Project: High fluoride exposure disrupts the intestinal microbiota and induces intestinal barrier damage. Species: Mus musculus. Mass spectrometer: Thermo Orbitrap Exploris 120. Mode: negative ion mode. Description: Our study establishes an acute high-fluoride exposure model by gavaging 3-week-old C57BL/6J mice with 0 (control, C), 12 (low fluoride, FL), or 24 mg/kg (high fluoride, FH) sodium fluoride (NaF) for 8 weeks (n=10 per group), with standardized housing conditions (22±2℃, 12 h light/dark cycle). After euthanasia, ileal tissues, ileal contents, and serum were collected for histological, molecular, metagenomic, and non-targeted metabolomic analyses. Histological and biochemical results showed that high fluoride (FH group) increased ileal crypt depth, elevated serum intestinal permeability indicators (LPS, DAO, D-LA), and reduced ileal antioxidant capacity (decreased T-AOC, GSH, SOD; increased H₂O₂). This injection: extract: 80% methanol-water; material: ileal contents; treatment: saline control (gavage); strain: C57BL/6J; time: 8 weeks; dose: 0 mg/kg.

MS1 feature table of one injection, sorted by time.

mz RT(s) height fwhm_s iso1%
679.8783 32 4.5e5 2 -
489.9028 32 4.4e5 1 -
802.3464 32 4.4e5 2 120
602.8792 32 2.1e6 3 -
630.8759 32 1.7e6 2 -
745.8563 32 1.6e6 2 -
631.8761 32 1.5e6 2 -
632.8748 32 1.3e6 3 50
974.8158 32 9.4e5 2 72
794.8577 32 8.9e5 3 122
688.8653 32 8.6e5 2 79
623.3883 32 4.9e5 2 -
618.8563 32 4.7e5 3 -
603.0174 32 2.0e6 1 48
532.8725 32 1.9e6 3 28
714.9978 32 9.3e5 1 -
730.9739 32 7.0e5 1 -
430.0794 32 5.9e5 2 -
406.9093 32 5.7e5 3 -
146.9609 32 4.7e5 3 -
828.9782 32 4.5e5 1 84
601.0187 33 2.9e6 1 -
488.0398 33 2.9e6 1 -
489.0366 33 2.4e6 1 34
503.0159 33 2.1e6 1 31
602.0200 33 1.9e6 1 -
616.9962 33 1.4e6 1 60
202.1193 33 6.9e5 3 -
316.0996 33 5.4e5 2 -
470.9033 33 2.8e6 1 30
382.0220 33 1.8e6 1 29
401.0641 33 8.3e5 1 -
496.0020 33 6.4e5 1 -
543.9112 33 5.9e5 3 -
356.9228 33 3.5e6 1 17
441.0455 33 2.9e6 1 33
522.9133 33 2.6e6 1 49
538.8898 33 1.8e6 1 -
222.0369 33 1.5e6 2 -
555.0259 33 1.5e6 1 -
287.0841 33 1.3e6 1 -
268.0421 33 1.2e6 2 -
307.1505 33 9.9e5 2 -
457.0225 33 9.3e5 1 -
571.0036 33 9.2e5 1 -
638.9898 33 8.2e5 1 -
591.9019 33 7.1e5 1 -
275.0554 33 5.6e5 1 -
636.8910 33 4.8e5 2 -
327.0653 34 3.6e6 1 20
424.9086 34 3.4e6 1 26
242.9434 34 2.5e6 2 -
509.0332 34 2.5e6 1 45
577.0206 34 1.8e6 1 -
336.0292 34 1.7e6 2 18
606.8761 34 1.4e6 1 34
645.0078 34 1.0e6 1 52
658.8884 34 9.9e5 1 -
525.0088 34 9.6e5 1 -
592.9959 34 8.4e5 1 -
592.8991 34 8.3e5 1 -
674.8621 34 8.1e5 2 -
440.8840 34 6.4e5 1 -
691.0010 34 6.4e5 1 -
517.9978 34 6.2e5 1 -
660.8863 34 5.9e5 1 -
726.8746 34 5.4e5 1 -
343.0412 34 5.0e5 2 -
544.9079 34 3.1e6 1 33
463.0401 34 2.5e6 1 23
492.8960 34 2.5e6 1 25
395.0525 34 2.5e6 2 23
560.8831 34 2.2e6 1 30
612.8952 34 1.9e6 1 36
355.0712 34 1.3e6 2 24
404.0168 34 9.4e5 2 -
423.0587 34 8.8e5 2 -
696.8567 34 8.2e5 1 49
712.9945 34 7.2e5 1 -
411.0281 34 6.5e5 2 -
358.0108 34 5.9e5 1 -
508.8711 34 5.8e5 2 -
290.0243 34 5.3e5 2 -
748.8702 34 4.4e5 1 -
310.9278 34 3.5e6 2 15
531.0277 34 1.8e6 1 24
628.8701 34 1.8e6 1 31
599.0148 34 1.5e6 2 25
614.9899 34 1.2e6 1 27
547.0022 34 1.1e6 2 -
472.0048 34 1.1e6 2 21
682.9767 34 1.1e6 1 -
479.0147 34 1.1e6 2 -
667.0020 34 9.7e5 2 -
750.9629 34 9.5e5 1 -
281.0725 34 8.9e5 2 -
644.8451 34 7.8e5 1 -
576.8583 34 7.6e5 1 -
734.9884 34 6.9e5 1 -
539.9917 34 6.5e5 2 36
326.9029 34 6.1e5 2 -
764.8445 34 6.0e5 1 44
818.9499 34 5.5e5 2 -
796.9562 34 5.2e5 1 -
487.9800 34 5.1e5 1 -
559.0331 34 5.0e5 1 -
375.1377 34 4.9e5 2 -
642.9946 34 4.4e5 1 -
698.9500 34 4.4e5 2 -
566.9024 34 3.1e6 2 22
650.8638 34 2.8e6 1 22
634.8894 34 1.8e6 2 24
530.8641 34 1.7e6 2 22
718.8513 34 1.7e6 1 25
734.8255 34 1.2e6 2 32
213.0853 34 1.1e6 3 -
417.0469 34 1.1e6 2 -
702.8772 34 1.1e6 2 -
349.0596 34 1.0e6 2 -
485.0342 34 1.0e6 2 -
636.9830 34 9.8e5 2 -
786.8387 34 9.1e5 2 32
553.0215 34 8.5e5 2 -
621.0084 34 7.5e5 2 -
491.0462 34 7.2e5 2 -
712.8312 34 6.1e5 1 -
770.8648 34 6.1e5 2 -
688.9962 34 6.0e5 1 -
870.7994 34 6.0e5 1 -
766.9385 34 5.3e5 1 -
854.8255 34 5.0e5 1 -
756.9835 34 4.9e5 1 -
630.9647 34 4.8e5 1 -
607.9793 34 4.5e5 2 -
575.0082 34 4.5e5 2 -
290.0364 35 3.0e6 2 10
358.0235 35 2.5e6 2 9
740.8453 35 2.1e6 1 -
394.8893 35 1.9e6 2 -
445.0534 35 1.9e6 2 -
598.8510 35 1.8e6 2 21
666.8382 35 1.7e6 1 22
656.8840 35 1.7e6 2 -
426.0118 35 1.7e6 2 -
462.8769 35 1.4e6 2 -
808.8324 35 1.3e6 1 18
493.9993 35 1.3e6 2 -
509.9739 35 1.1e6 1 -
325.0525 35 9.6e5 2 -
501.0080 35 9.5e5 2 -
704.9706 35 9.3e5 2 -
724.8709 35 9.0e5 2 -
802.8122 35 9.0e5 1 -
568.9956 35 8.8e5 2 -
645.9474 35 8.8e5 1 -
513.0408 35 8.7e5 2 -
772.9570 35 8.0e5 1 -
561.9871 35 7.9e5 2 -
581.0281 35 7.8e5 2 -
312.0183 35 7.2e5 2 -
614.8259 35 7.1e5 2 -
682.8127 35 7.0e5 1 -
629.9744 35 6.9e5 1 -
750.8003 35 6.5e5 1 -
713.9343 35 6.0e5 1 -
892.7929 35 5.7e5 1 -
433.0210 35 5.7e5 2 -
380.0055 35 5.4e5 2 -
661.9210 35 5.2e5 1 -
690.8313 35 5.2e5 1 -
818.7865 35 4.8e5 1 -
584.9696 35 4.7e5 1 -
758.8206 35 4.6e5 2 -
792.8582 35 4.6e5 1 -
856.9182 35 4.5e5 1 -
546.8391 35 4.4e5 1 -
365.0333 35 4.4e5 2 -
348.8948 35 3.6e6 1 -
688.8318 35 3.6e6 1 -
173.1041 35 3.2e6 3 -
309.0786 35 3.1e6 2 9
377.0658 35 2.5e6 2 -
756.8190 35 2.3e6 1 -
636.8184 35 1.9e6 1 -
568.8313 35 1.7e6 1 -
461.0270 35 1.6e6 1 -
704.8060 35 1.5e6 1 -
280.9077 35 1.5e6 2 -
500.8439 35 1.4e6 1 -
824.8062 35 1.3e6 1 -
393.0396 35 1.3e6 2 30
577.9607 35 1.2e6 1 -
772.7924 35 1.1e6 1 -
529.0147 35 1.1e6 2 -
373.9977 35 1.1e6 2 -
597.0021 35 1.1e6 1 -
441.9865 35 1.0e6 2 -
196.9466 35 9.3e5 2 -
664.9891 35 9.3e5 1 -
840.7799 35 8.7e5 1 -
432.8566 35 8.6e5 1 -
257.0653 35 7.0e5 2 -
649.0154 35 6.9e5 2 -
418.8801 35 6.9e5 1 -
720.9442 35 6.8e5 1 -
652.9570 35 6.3e5 1 -
238.0231 35 5.8e5 2 -
306.0103 35 5.7e5 2 -
244.0311 35 5.6e5 2 -
732.9775 35 5.4e5 1 -
593.9334 35 5.4e5 1 -
788.9305 35 5.3e5 1 -
525.9465 35 5.1e5 1 -
395.9792 35 4.7e5 1 -
327.9925 35 4.5e5 2 -
544.9882 35 4.4e5 1 -
364.8686 35 4.4e5 1 -
307.9970 36 2.9e6 1 -
240.0097 36 2.3e6 1 -
375.9841 36 2.1e6 1 -
267.0206 36 1.8e6 1 -
263.0967 36 1.7e6 1 -
335.0078 36 1.7e6 1 -
391.9575 36 1.6e6 1 -
323.9707 36 1.3e6 1 -
350.9816 36 8.3e5 1 -
286.0026 36 7.8e5 1 -
259.9818 36 3.6e6 1 -
327.9691 36 3.2e6 1 -
281.0362 36 2.1e6 1 -
455.1014 36 1.6e6 1 -
343.9427 36 1.6e6 1 -
281.0862 36 1.1e6 1 -
221.9992 36 1.1e6 1 -
200.0173 36 1.0e6 1 -
779.2063 36 8.0e5 1 -
617.1540 36 6.5e5 2 -
218.0154 36 5.9e5 1 -
186.0380 36 3.2e6 1 -
272.0859 36 2.9e6 1 -
338.9905 36 2.6e6 1 -
194.1030 36 2.3e6 1 -
301.0577 36 1.8e6 1 -
273.1120 36 1.8e6 1 -
242.0754 36 1.5e6 1 -
446.1505 36 1.3e6 1 -
237.9872 36 1.3e6 1 -
207.9684 36 1.0e6 1 -
346.0295 36 1.0e6 1 -
267.0056 36 1.0e6 1 -
300.0809 36 8.2e5 1 -
259.0543 36 7.1e5 1 -
295.0003 36 6.7e5 1 -
311.1089 36 3.4e6 1 -
711.2187 36 3.1e6 2 28
321.0844 36 2.8e6 1 -
543.0156 36 2.7e6 1 -
433.9734 36 1.8e6 1 -
334.1250 36 1.7e6 1 -
74.0246 36 1.3e6 1 -
460.1660 36 1.2e6 1 -
487.1769 36 1.1e6 1 -
279.0763 36 1.1e6 1 -
341.1082 36 1.1e6 2 -
646.1143 36 9.7e5 1 -
214.0330 36 9.4e5 1 -
315.0238 36 8.2e5 2 -
534.1097 36 7.7e5 2 -
227.0768 36 7.2e5 1 -
360.1437 36 7.0e5 1 -
440.0392 36 7.0e5 1 -
419.9950 36 6.9e5 2 -
316.9962 36 6.1e5 1 -
288.9740 36 6.0e5 2 -
327.1401 36 5.8e5 1 -
473.1610 36 5.7e5 1 -
873.2719 36 4.9e5 2 -
396.0183 37 2.7e6 2 -
646.0470 37 2.6e6 2 -
624.1319 37 2.1e6 1 -
401.1290 37 1.4e6 2 -
613.1191 37 1.4e6 2 -
423.1323 37 1.3e6 3 -
668.0282 37 1.3e6 1 -
125.0066 37 9.5e5 3 -
558.9886 37 9.5e5 1 -
270.0760 37 9.5e5 1 -
749.1447 37 8.9e5 1 -
374.1593 37 7.8e5 2 -
354.1508 37 7.7e5 1 -
88.0402 37 6.8e5 4 -
516.2034 37 6.4e5 2 -
937.2257 37 5.9e5 3 -
648.0433 37 5.9e5 1 -
321.1406 37 5.9e5 1 -
79.9577 37 5.7e5 3 -
694.2355 37 5.5e5 2 -
571.1131 37 5.1e5 1 -
328.1241 37 5.1e5 1 -
161.0564 37 4.9e5 1 -
548.1476 37 4.4e5 2 -
549.1661 37 3.4e6 3 23
602.1501 37 3.4e6 2 18
488.1610 37 2.5e6 2 -
175.0720 37 2.1e6 3 -
474.1459 37 1.4e6 3 -
771.0610 37 1.3e6 1 -
396.0042 37 1.2e6 3 -
727.1646 37 1.1e6 1 -
537.0062 37 1.1e6 2 -
202.0830 37 9.9e5 5 -
477.1353 37 8.9e5 2 -
502.1767 37 8.8e5 2 -
119.0347 37 7.4e5 5 -
642.1909 37 6.5e5 3 -
257.0444 37 6.1e5 2 -
71.0137 37 5.0e5 8 -
896.0755 37 4.8e5 1 -
218.0778 37 4.7e5 2 -
143.0347 37 4.6e5 7 -
131.0823 37 3.4e6 2 -
749.0792 37 2.7e6 2 23
326.1086 37 2.7e6 2 13
286.0596 37 2.0e6 4 -
716.1518 37 1.7e6 2 28
549.1319 37 1.3e6 2 -
874.0938 37 1.3e6 1 -
841.1668 37 9.6e5 2 -
312.0931 37 9.2e5 2 -
128.0351 37 8.6e5 3 -
113.0242 37 8.4e5 6 -
379.0998 37 8.4e5 1 -
738.1338 37 7.0e5 2 -
411.0737 37 7.0e5 2 -
305.0638 37 6.9e5 3 -
232.0932 37 6.5e5 4 -
376.0315 37 6.2e5 2 -
364.0905 37 6.0e5 2 -
605.1978 37 5.9e5 4 -
164.0383 37 5.7e5 3 -
330.0969 37 4.9e5 2 -
374.0357 38 3.5e6 2 -
915.2429 38 1.9e6 2 56
183.9626 38 1.5e6 4 -
275.0533 38 1.3e6 3 -
952.2812 38 1.1e6 3 45
410.0124 38 9.7e5 1 -
900.1848 38 6.7e5 2 -
636.1984 38 6.6e5 4 -
688.1317 38 6.0e5 4 -
232.0466 38 5.2e5 3 -
513.1124 38 4.5e5 1 -
263.0834 38 2.3e6 2 -
233.0773 38 1.9e6 3 -
775.1710 38 1.9e6 2 41
878.2039 38 1.7e6 2 35
189.0877 38 1.5e6 3 -
863.2420 38 1.1e6 5 -
605.1527 38 1.0e6 2 -
239.0767 38 9.9e5 4 -
865.2424 38 7.3e5 2 -
358.0916 38 7.3e5 3 -
650.2131 38 7.1e5 4 -
265.0801 38 6.7e5 3 -
678.2130 38 6.0e5 3 -
914.1819 38 5.4e5 1 -
531.1160 38 4.8e5 3 -
219.0981 38 3.1e6 2 -
703.1876 38 2.9e6 4 27
505.1051 38 2.1e6 2 -
702.1925 38 2.1e6 4 -
164.8358 38 2.0e6 15 -
686.1338 38 1.8e6 3 -
399.1182 38 1.6e6 2 -
357.1030 38 1.3e6 4 -
575.0125 38 1.1e6 3 -
524.0817 38 1.1e6 2 -
767.2514 38 1.0e6 2 -
318.0494 38 9.8e5 4 -
553.1528 38 9.4e5 3 -
306.0662 38 8.2e5 4 -
229.0117 38 8.0e5 3 -
328.0810 38 6.9e5 3 -
197.9394 38 6.8e5 2 -
189.0345 38 6.5e5 3 -
435.0431 38 6.0e5 4 -
306.9673 38 5.8e5 3 -
277.0504 38 5.5e5 2 -
407.1058 38 5.3e5 3 -
158.8465 38 4.5e5 5 -
245.0427 38 2.5e6 3 -
253.0494 38 2.4e6 5 -
229.0479 38 2.2e6 3 -
82.9718 38 1.8e6 6 -
165.0400 38 1.6e6 3 -
187.0374 38 1.6e6 3 -
324.9834 38 1.4e6 3 -
451.1213 38 1.4e6 3 -
247.0399 38 1.1e6 3 -
201.0875 38 1.1e6 2 -
